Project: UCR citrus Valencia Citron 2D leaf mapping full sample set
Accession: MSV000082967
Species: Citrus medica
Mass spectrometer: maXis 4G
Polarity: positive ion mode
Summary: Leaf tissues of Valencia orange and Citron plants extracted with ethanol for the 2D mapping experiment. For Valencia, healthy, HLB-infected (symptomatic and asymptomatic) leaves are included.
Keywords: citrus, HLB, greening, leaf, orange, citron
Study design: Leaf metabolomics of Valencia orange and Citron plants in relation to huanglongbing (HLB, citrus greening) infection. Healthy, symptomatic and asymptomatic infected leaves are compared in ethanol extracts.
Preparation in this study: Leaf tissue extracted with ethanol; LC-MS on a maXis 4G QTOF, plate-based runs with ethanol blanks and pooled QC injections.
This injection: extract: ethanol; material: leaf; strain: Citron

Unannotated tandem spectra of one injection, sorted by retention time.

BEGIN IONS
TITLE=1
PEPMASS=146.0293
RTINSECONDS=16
84.043 985
93.011 513
99.011 297
102.054 337
130.049 999
136.021 391
136.949 256
144.101 540
END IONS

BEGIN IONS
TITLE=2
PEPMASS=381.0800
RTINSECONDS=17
93.055 45
162.024 53
182.979 80
197.982 53
200.863 63
278.062 48
287.078 95
290.345 33
307.007 35
339.101 50
355.055 45
381.079 999
END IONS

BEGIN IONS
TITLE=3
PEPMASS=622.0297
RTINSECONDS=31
85.038 92
208.928 107
224.016 68
243.943 64
247.942 124
263.954 71
291.188 82
293.983 96
301.926 82
320.869 39
347.964 50
371.287 71
441.166 89
470.862 89
475.999 89
479.829 89
484.465 96
493.895 85
495.073 78
497.974 57
512.950 114
513.086 46
519.410 64
530.416 85
540.000 124
543.004 121
543.817 85
558.846 68
560.338 46
561.742 50
564.830 64
565.984 57
591.006 100
602.016 71
609.661 103
622.033 999
END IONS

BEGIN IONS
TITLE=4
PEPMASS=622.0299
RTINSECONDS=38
216.972 70
227.976 88
245.934 77
247.932 81
254.918 88
287.977 66
317.960 84
331.957 62
394.949 55
427.305 110
446.852 99
457.010 99
475.972 55
477.991 169
534.948 51
540.004 62
551.916 59
602.012 48
622.033 999
END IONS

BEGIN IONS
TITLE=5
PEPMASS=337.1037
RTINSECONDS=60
117.089 102
149.054 98
152.959 45
179.052 83
191.138 83
198.001 87
252.992 87
257.878 64
263.024 87
268.942 72
276.894 45
279.962 87
284.944 143
294.904 57
299.941 90
314.209 68
330.843 64
332.903 83
335.165 45
337.106 999
END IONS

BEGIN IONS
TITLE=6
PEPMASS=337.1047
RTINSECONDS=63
97.028 111
105.031 103
140.986 83
157.094 95
210.900 135
247.984 91
252.917 139
271.865 63
319.764 52
320.720 63
337.102 999
END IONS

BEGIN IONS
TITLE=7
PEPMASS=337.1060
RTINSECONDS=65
155.019 66
165.053 109
181.099 76
187.146 90
205.025 76
208.852 76
221.047 142
234.153 95
254.936 104
259.897 80
276.013 133
279.069 95
286.258 76
298.901 114
298.931 66
301.882 71
302.909 80
306.010 137
313.927 85
315.148 123
317.064 66
319.017 76
327.915 137
327.976 90
330.915 133
335.215 76
335.264 71
337.106 999
END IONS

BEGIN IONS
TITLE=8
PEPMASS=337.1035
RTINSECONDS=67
194.980 46
199.166 69
236.923 101
243.989 69
244.028 108
245.000 88
255.875 75
263.081 75
268.923 104
272.835 75
274.859 55
278.912 59
298.882 72
300.897 52
310.907 85
337.105 999
END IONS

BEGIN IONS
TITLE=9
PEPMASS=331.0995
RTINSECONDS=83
105.032 18
127.005 23
127.029 13
143.034 13
147.049 19
149.058 110
167.045 19
174.039 23
180.981 13
182.005 27
182.082 12
205.067 16
216.868 17
226.050 31
240.011 30
261.027 19
262.075 18
264.873 14
271.042 95
271.940 28
274.007 22
275.914 21
276.016 13
279.032 30
279.059 13
279.105 18
286.982 23
287.109 100
288.130 18
297.077 14
304.907 20
308.040 20
311.109 13
328.995 20
329.132 18
331.100 999
END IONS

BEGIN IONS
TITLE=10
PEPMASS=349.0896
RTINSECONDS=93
91.054 101
270.098 120
275.027 82
287.120 58
304.029 109
305.989 82
308.046 105
346.888 54
349.093 999
END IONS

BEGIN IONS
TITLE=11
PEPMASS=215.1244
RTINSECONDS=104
98.972 128
116.985 61
126.991 42
132.959 122
132.980 92
149.943 55
153.975 33
154.029 33
155.029 55
156.959 42
161.024 67
168.983 53
175.045 75
177.117 97
182.983 69
187.059 55
189.044 50
190.995 47
193.001 80
195.067 75
196.919 53
199.135 64
202.025 61
207.062 75
215.124 999
END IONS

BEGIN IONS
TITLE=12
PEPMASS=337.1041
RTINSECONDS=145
85.026 99
118.047 102
142.998 71
146.981 54
147.057 129
159.079 105
177.010 75
179.001 95
197.100 71
215.016 88
223.076 133
235.878 88
238.170 105
239.059 82
265.920 116
276.974 71
277.000 71
278.940 54
287.055 44
294.006 68
313.066 61
328.946 75
334.086 95
335.081 126
335.138 133
337.105 999
END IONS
